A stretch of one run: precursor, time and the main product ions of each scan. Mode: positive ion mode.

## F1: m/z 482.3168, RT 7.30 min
[482.3118,999]
[480.3315,137]
[479.8432,114]
[479.3374,142]
[471.8243,118]
[471.3751,156]
[449.3011,135]
[420.2115,535]
[409.7287,116]
[398.2193,114]
[396.0714,111]
[380.1931,109]
[373.7018,114]
[351.7000,137]
[342.2018,116]
[331.2210,109]
[321.2499,116]
[164.0728,125]

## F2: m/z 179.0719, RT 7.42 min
[177.1670,394]
[162.9658,272]
[161.0563,999]
[160.9018,295]
[147.0924,348]
[129.0447,303]
[115.9178,310]
[109.0711,197]

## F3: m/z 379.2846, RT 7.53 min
[379.2802,999]
[377.2681,58]
[377.1838,58]
[363.3030,81]
[353.1707,57]
[348.3180,54]
[343.9489,70]
[343.2148,54]
[341.1422,57]
[333.0962,50]
[320.2020,53]
[317.1467,49]
[299.1535,51]
[284.7972,62]
[269.8418,55]
[241.9699,66]
[185.0106,54]
[159.1847,47]

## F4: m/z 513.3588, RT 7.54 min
[513.3550,999]
[511.2711,84]
[484.3390,69]
[480.3441,76]
[477.1740,91]
[456.3129,107]
[455.3141,261]
[447.3374,81]
[429.0992,87]
[398.2728,107]
[397.2685,460]
[371.9879,69]
[371.2502,134]
[262.3203,74]
[233.0814,67]
[219.2646,79]
[183.0991,76]
[166.0928,73]

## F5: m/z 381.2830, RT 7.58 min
[381.2881,999]
[379.3476,105]
[379.2854,348]
[341.1978,127]
[321.2463,221]
[313.2057,146]
[312.3028,130]
[299.1432,91]
[288.1623,108]
[284.3407,102]
[278.2625,97]
[253.1447,102]
[219.0908,105]
[205.2022,94]
[136.0527,132]
[132.1053,121]
[110.0710,88]
[99.9126,88]

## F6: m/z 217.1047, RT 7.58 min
[217.1027,999]
[211.0938,118]
[199.0849,120]
[187.1118,102]
[165.1759,46]
[135.1142,127]

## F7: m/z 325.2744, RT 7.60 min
[323.2525,856]
[322.2960,678]
[313.2039,999]
[307.1986,856]
[292.2273,678]
[285.1505,731]
[273.2592,999]
[250.2306,945]
[237.2260,642]
[223.1006,803]
[196.8365,927]
[181.8330,642]
[165.1248,642]
[165.0609,714]
[154.8978,874]
[139.1482,803]
[112.1436,910]
[109.0981,678]

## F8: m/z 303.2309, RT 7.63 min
[301.1278,999]
[284.8279,185]
[181.1013,197]
[133.0978,493]

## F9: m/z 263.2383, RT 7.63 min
[263.2420,691]
[261.1307,697]
[260.9944,234]
[247.2240,222]
[246.2366,321]
[245.2254,999]
[205.0799,210]
[191.1737,327]
[181.1548,321]
[163.1515,234]
[161.1242,253]
[151.1486,265]
[149.1319,228]
[147.1167,308]
[139.0381,204]
[137.0972,234]
[123.1165,308]
[119.0869,308]

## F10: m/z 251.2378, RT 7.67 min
[251.2339,999]
[236.7694,248]
[234.2285,215]
[233.2266,350]
[232.0770,141]
[229.8449,28]
[203.0696,282]
[194.1734,226]
[186.0597,51]
[170.0272,226]
[160.1076,181]
[151.1459,248]
[135.1188,271]
[127.1142,198]
[111.0797,288]
[98.9461,237]

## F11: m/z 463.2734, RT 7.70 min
[463.2756,432]
[461.2932,155]
[460.7252,186]
[425.3442,113]
[418.3750,237]
[397.2610,141]
[391.1995,141]
[384.3116,305]
[383.3129,999]
[352.2032,113]
[325.2147,144]
[324.1604,119]
[318.2468,127]
[222.0764,138]
[203.1748,113]
[171.9976,138]
[133.0840,127]
[109.0983,110]

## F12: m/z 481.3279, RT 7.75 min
[481.3249,999]
[479.8038,64]
[479.3359,189]
[478.3207,101]
[448.8881,58]
[443.1385,86]
[405.3618,76]
[383.0469,83]
[335.2465,49]
[320.1418,53]
[316.2080,73]
[314.7415,54]
[280.2648,52]
[267.2721,63]
[254.1338,66]
[239.2320,54]
[228.1706,58]
[105.0680,54]

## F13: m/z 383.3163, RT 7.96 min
[383.3128,999]
[381.3580,35]
[381.2941,84]
[380.3909,38]
[361.1885,41]
[342.1906,38]
[339.3455,39]
[339.1675,33]
[327.2128,39]
[314.9955,34]
[313.8945,37]
[268.9174,34]
[267.1938,43]
[212.9513,37]
[207.0451,36]
[195.7657,34]
[144.0047,39]
[110.9727,39]

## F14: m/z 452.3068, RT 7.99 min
[452.3014,999]
[449.3155,230]
[446.4073,135]
[444.3367,156]
[416.7799,211]
[411.2040,138]
[402.2658,215]
[383.2995,141]
[382.2870,141]
[381.3383,153]
[337.2348,175]
[327.7563,153]
[327.2881,141]
[319.2410,141]
[315.0094,156]
[296.1729,144]
[212.1764,144]
[179.0951,162]

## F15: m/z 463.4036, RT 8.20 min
[419.3790,315]
[405.0132,234]
[389.2610,327]
[367.2285,275]
[357.3363,234]
[353.2943,257]
[302.9416,234]
[272.2042,327]
[261.0938,216]
[239.1526,999]
[225.2579,263]
[204.8404,362]
[178.1139,327]
[177.1125,385]
[174.0183,269]
[161.1165,315]
[135.1027,251]
[133.0844,286]

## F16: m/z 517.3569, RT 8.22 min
[517.3511,999]
[515.4067,35]
[515.3672,59]
[515.2240,53]
[514.3480,50]
[499.3632,38]
[484.8488,38]
[484.3542,49]
[471.9806,35]
[400.7711,38]
[349.2735,35]
[305.2322,38]
[301.7168,36]
[301.2177,68]
[294.2176,47]
[273.1474,43]
[227.1167,37]
[135.0033,36]

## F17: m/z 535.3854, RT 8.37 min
[533.3434,168]
[477.2690,267]
[421.2466,214]
[419.2205,238]
[377.2189,455]
[375.2025,190]
[352.7534,350]
[352.2481,253]
[333.2276,146]
[333.1826,248]
[323.7324,304]
[323.2295,999]
[294.7139,304]
[294.2090,751]
[289.1606,170]
[272.1914,311]
[135.0069,180]
[113.1280,173]

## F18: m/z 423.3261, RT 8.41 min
[423.3208,999]
[416.9919,36]
[412.2870,38]
[407.3719,45]
[400.2414,40]
[375.4547,48]
[357.0225,48]
[354.2977,39]
[353.2534,38]
[342.2057,37]
[341.1964,79]
[339.3035,44]
[315.0010,35]
[302.2701,43]
[294.9862,36]
[256.2352,46]
[173.1321,36]
[153.0531,68]

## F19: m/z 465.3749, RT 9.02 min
[465.3684,999]
[463.7803,56]
[463.3604,85]
[463.3080,86]
[463.2404,45]
[463.1809,53]
[455.8428,62]
[449.4029,54]
[436.0952,47]
[431.9119,44]
[428.3829,48]
[417.0815,56]
[408.3607,42]
[270.9705,42]
[245.0011,62]
[239.0782,54]
[143.1036,56]
[136.0065,45]

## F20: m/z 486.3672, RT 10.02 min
[484.8253,999]
[430.9110,293]
[420.8857,999]
[402.0546,609]
[400.9659,926]
[317.0794,634]
[314.9956,682]
[276.9196,414]
[226.9456,902]
[185.8833,780]

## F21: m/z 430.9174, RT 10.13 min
[429.3075,62]
[428.3172,86]
[427.7572,83]
[362.9359,60]
[325.0391,60]
[311.2878,60]
[295.0514,71]
[227.9597,113]
[227.1237,43]
[226.9496,999]
[193.1214,92]
[184.8811,73]
[158.9606,116]

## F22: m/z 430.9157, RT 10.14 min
[429.3229,101]
[429.2353,147]
[428.3109,170]
[389.1141,78]
[374.2045,118]
[365.1247,98]
[362.9375,115]
[341.3209,95]
[312.3470,130]
[297.9725,115]
[295.9456,60]
[294.9485,101]
[228.9557,115]
[227.9645,75]
[226.9516,999]
[179.1950,81]
[158.9684,141]
[151.0344,98]

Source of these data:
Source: Homo sapiens
MS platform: maXis
Material: skin swab
Method: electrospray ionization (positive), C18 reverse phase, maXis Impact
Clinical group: healthy
Extract: ethanol-water (1:1)
Data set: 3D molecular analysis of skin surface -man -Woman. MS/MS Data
